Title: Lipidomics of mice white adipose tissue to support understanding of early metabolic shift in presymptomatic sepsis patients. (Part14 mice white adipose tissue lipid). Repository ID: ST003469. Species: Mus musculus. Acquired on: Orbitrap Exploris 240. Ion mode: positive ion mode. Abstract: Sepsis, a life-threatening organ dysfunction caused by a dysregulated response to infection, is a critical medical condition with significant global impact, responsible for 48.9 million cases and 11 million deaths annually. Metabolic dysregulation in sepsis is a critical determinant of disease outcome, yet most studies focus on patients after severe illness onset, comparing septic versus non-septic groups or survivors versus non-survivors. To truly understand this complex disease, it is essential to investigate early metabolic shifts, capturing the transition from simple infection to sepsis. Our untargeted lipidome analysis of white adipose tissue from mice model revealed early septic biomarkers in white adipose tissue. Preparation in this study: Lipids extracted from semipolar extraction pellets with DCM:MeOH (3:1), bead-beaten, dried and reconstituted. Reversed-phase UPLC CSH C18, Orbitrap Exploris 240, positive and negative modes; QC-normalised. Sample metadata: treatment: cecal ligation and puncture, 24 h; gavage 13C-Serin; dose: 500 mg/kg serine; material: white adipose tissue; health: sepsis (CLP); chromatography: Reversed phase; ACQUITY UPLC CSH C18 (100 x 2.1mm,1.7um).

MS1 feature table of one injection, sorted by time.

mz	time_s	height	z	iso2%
593.158	202	1.0e6	1	40
300.145	202	5.2e5	1	-
570.457	202	2.2e5	-	-
251.047	202	2.0e5	-	-
258.098	202	1.9e5	-	-
588.447	203	5.5e5	1	-
452.446	204	2.5e5	1	-
340.284	206	2.7e5	2	-
679.562	206	2.5e5	1	-
297.082	207	8.1e5	-	-
355.070	207	5.0e5	1	22
299.062	207	4.2e5	1	13
461.151	207	1.9e5	1	-
593.158	208	1.0e6	1	25
431.068	208	9.2e5	1	21
656.226	208	7.6e5	1	-
449.324	208	6.1e5	1	-
611.167	208	3.9e5	1	41
684.258	208	3.5e5	1	-
759.566	208	3.4e5	1	-
429.089	208	3.2e5	1	21
465.298	208	2.8e5	1	-
444.368	208	2.5e5	-	-
633.148	208	2.5e5	1	-
649.124	208	2.4e5	1	-
538.145	208	1.7e6	1	31
521.118	208	8.5e5	1	25
670.242	208	4.7e5	1	-
658.203	209	1.1e6	1	45
595.134	209	7.5e5	-	-
635.128	209	4.9e5	1	47
672.218	209	4.8e5	1	41
596.135	209	4.7e5	-	-
651.101	209	3.9e5	-	-
597.134	209	3.1e5	1	-
652.103	209	3.0e5	1	36
686.235	209	2.6e5	-	-
687.236	209	2.2e5	1	27
694.400	210	3.2e5	1	-
475.340	210	7.0e5	1	-
470.385	210	5.8e5	1	-
491.313	211	4.5e5	1	-
512.467	212	3.5e5	1	-
778.210	212	2.9e5	-	-
690.140	212	2.8e5	-	-
746.204	212	2.4e5	1	55
691.141	212	2.1e5	-	-
546.407	214	1.5e6	1	9
584.452	214	3.5e5	1	-
473.318	215	9.5e5	1	-
518.375	215	2.2e5	-	-
566.176	215	1.9e6	1	34
368.425	215	1.2e6	1	-
299.062	215	9.4e5	-	-
223.064	215	6.4e5	-	-
297.082	215	5.1e5	-	-
580.192	215	4.3e5	1	-
503.107	215	3.7e5	1	-
559.074	215	2.5e5	1	46
321.279	215	2.3e5	-	-
281.051	215	2.0e5	-	-
300.061	215	1.9e5	-	-
225.043	215	1.9e5	-	-
355.070	218	5.7e5	1	17
478.178	218	4.8e5	1	31
688.161	219	1.8e5	1	50
483.380	220	2.4e5	-	-
562.402	221	3.1e5	1	-
504.360	222	2.4e6	1	-
224.128	222	6.7e5	-	-
546.407	222	3.6e5	-	-
518.376	223	1.4e6	1	-
481.284	223	6.9e5	-	-
560.423	223	3.8e5	-	-
716.229	225	2.5e6	1	37
729.225	225	2.3e6	-	-
225.043	225	1.5e6	-	-
743.241	225	1.1e6	-	-
746.222	225	8.7e5	-	-
281.051	225	8.4e5	-	-
359.028	226	2.3e6	-	-
519.139	226	1.5e6	-	-
595.156	227	2.2e6	-	-
227.449	227	7.7e5	-	-
735.241	227	1.1e6	-	-
656.226	228	9.5e5	-	-
521.118	228	8.6e5	-	-
657.227	228	7.4e5	-	-
633.150	228	5.8e5	-	-
649.123	229	4.2e5	-	-
368.425	229	3.8e5	-	-
554.176	230	2.6e5	-	-
360.363	231	4.1e5	-	-
499.334	231	2.7e5	-	-
224.128	231	6.7e5	-	-
572.421	231	6.2e5	-	-
354.409	233	1.2e6	1	-
669.157	234	2.4e5	1	45
432.280	236	1.8e5	-	-
338.342	237	2.1e6	1	3
675.676	237	5.1e5	1	12
360.324	237	2.6e5	1	-
340.394	238	2.2e6	1	3
744.224	239	2.3e5	-	-
409.310	239	2.0e6	-	-
483.407	239	6.8e5	1	-
427.321	239	2.0e5	1	-
472.240	240	3.8e5	1	42
468.371	241	5.7e5	-	-
469.368	241	2.7e5	-	-
841.610	241	2.3e5	1	-
510.395	241	1.9e5	1	-
448.274	242	1.2e6	1	-
534.223	243	7.4e5	1	-
214.918	243	6.8e5	-	-
822.147	243	6.0e5	1	62
772.489	243	5.4e5	1	-
439.274	243	5.4e5	1	-
210.110	243	4.9e5	1	-
758.437	243	4.2e5	1	-
586.438	243	3.7e5	1	-
232.928	243	2.9e5	-	-
458.306	243	2.8e5	1	-
593.157	243	2.6e5	-	-
255.944	243	2.5e5	-	-
331.248	243	2.4e5	1	-
996.704	243	2.4e5	1	21
282.905	243	2.3e5	-	-
295.957	243	2.2e5	-	-
497.264	243	2.0e5	-	-
520.171	243	2.0e5	-	-
521.172	243	1.9e5	-	-
669.155	244	1.1e6	1	46
706.194	244	6.1e5	1	25
760.255	244	3.6e5	-	-
732.222	244	3.5e5	1	48
513.349	244	3.0e5	1	-
761.255	244	2.9e5	1	33
398.399	246	5.9e5	1	-
852.230	247	9.5e5	1	60
419.316	247	2.8e5	1	-
631.194	247	2.7e5	1	-
553.407	248	3.8e5	-	-
409.329	248	3.5e5	-	-
825.636	248	2.7e5	1	-
391.284	248	1.9e5	-	-
803.655	248	1.7e6	1	14
595.136	248	1.3e6	1	45
265.253	248	1.1e6	1	-
424.263	248	8.5e5	1	-
371.240	248	7.8e5	-	-
819.629	248	6.0e5	1	-
505.086	248	5.4e5	-	-
300.145	248	5.4e5	-	-
685.185	248	4.8e5	1	73
451.339	248	4.3e5	1	-
606.476	248	4.1e5	1	-
802.658	248	3.8e5	-	-
236.168	248	3.7e5	-	-
247.242	248	3.3e5	-	-
836.544	248	3.2e5	-	-
577.127	248	2.8e5	1	-
471.299	248	2.6e5	-	-
274.274	248	2.2e5	-	-
228.105	248	2.1e5	-	-
441.298	248	2.0e5	-	-
628.195	249	1.7e6	1	44
312.326	249	1.7e6	1	-
445.120	249	6.9e5	1	27
627.459	249	3.0e5	1	-
762.179	249	2.5e5	1	-
507.084	249	2.4e5	-	-
477.355	249	2.2e5	-	-
515.371	249	2.1e5	-	-
764.158	250	4.6e5	1	50
372.101	250	4.0e5	-	-
624.255	250	2.3e6	1	39
202.078	250	1.6e6	1	-
1006.767	250	1.5e6	1	21
617.152	250	8.3e5	1	60
503.107	250	6.9e5	1	38
299.062	250	5.5e5	1	-
336.260	250	4.2e5	3	-
203.086	250	4.0e5	-	-
593.158	250	4.0e5	1	-
355.070	250	3.3e5	1	-
283.175	250	2.1e5	-	-
555.176	250	2.1e5	-	-
776.232	250	2.0e5	-	-
598.156	250	1.9e5	-	-
239.149	250	1.9e5	-	-
638.271	251	5.3e5	1	30
601.179	251	3.3e5	1	-
707.170	251	2.3e5	1	-
822.147	252	4.1e5	1	64
934.639	252	3.1e5	1	-
642.211	254	6.5e5	1	44
538.447	254	2.7e5	1	-
801.551	255	1.9e5	1	-
852.230	256	2.7e5	-	-
